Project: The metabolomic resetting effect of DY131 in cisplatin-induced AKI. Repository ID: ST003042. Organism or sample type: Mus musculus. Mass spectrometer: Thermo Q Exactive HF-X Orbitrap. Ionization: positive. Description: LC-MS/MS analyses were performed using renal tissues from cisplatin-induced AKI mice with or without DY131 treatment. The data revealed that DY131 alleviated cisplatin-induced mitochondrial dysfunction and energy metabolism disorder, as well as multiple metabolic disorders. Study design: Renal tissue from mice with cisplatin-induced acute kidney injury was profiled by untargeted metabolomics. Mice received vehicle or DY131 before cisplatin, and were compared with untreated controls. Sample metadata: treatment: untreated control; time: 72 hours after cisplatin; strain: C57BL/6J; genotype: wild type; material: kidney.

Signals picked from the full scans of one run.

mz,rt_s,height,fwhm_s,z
199.2,648,3.5e4,4,-
197.1,648,9.7e3,11,-
315.1,648,7.2e3,13,-
219.1,648,3.5e3,7,-
363.0,649,5.0e3,14,-
876.8,650,9.2e3,18,-
189.1,650,3.4e3,12,-
186.1,651,5.5e3,17,-
113.1,652,3.7e4,9,-
199.2,652,3.6e4,5,-
170.1,652,3.1e4,6,-
198.1,653,9.4e3,17,-
203.0,653,5.3e3,9,-
194.2,654,9.9e4,4,-
153.1,654,6.0e4,11,-
256.3,654,5.1e4,11,-
806.6,654,3.9e4,49,-
782.6,654,2.1e4,42,-
177.1,654,2.0e4,53,-
224.2,655,1.5e4,15,-
251.0,656,1.3e4,44,-
104.1,657,3.4e5,40,-
160.9,657,2.0e4,13,-
197.1,657,1.1e4,17,-
97.1,658,9.6e4,7,-
236.1,658,3.4e4,14,-
161.1,659,1.2e4,25,-
294.2,659,1.0e4,14,-
904.8,659,6.6e3,21,-
230.2,659,5.0e3,12,-
247.1,660,2.3e4,14,-
166.1,660,2.1e4,14,-
167.1,661,5.1e4,9,-
289.3,661,2.5e4,12,-
211.2,661,9.1e3,19,-
208.2,662,1.9e5,15,-
187.1,662,5.2e4,25,-
198.1,662,1.2e4,15,-
231.0,662,1.2e4,40,-
186.1,662,1.1e4,12,-
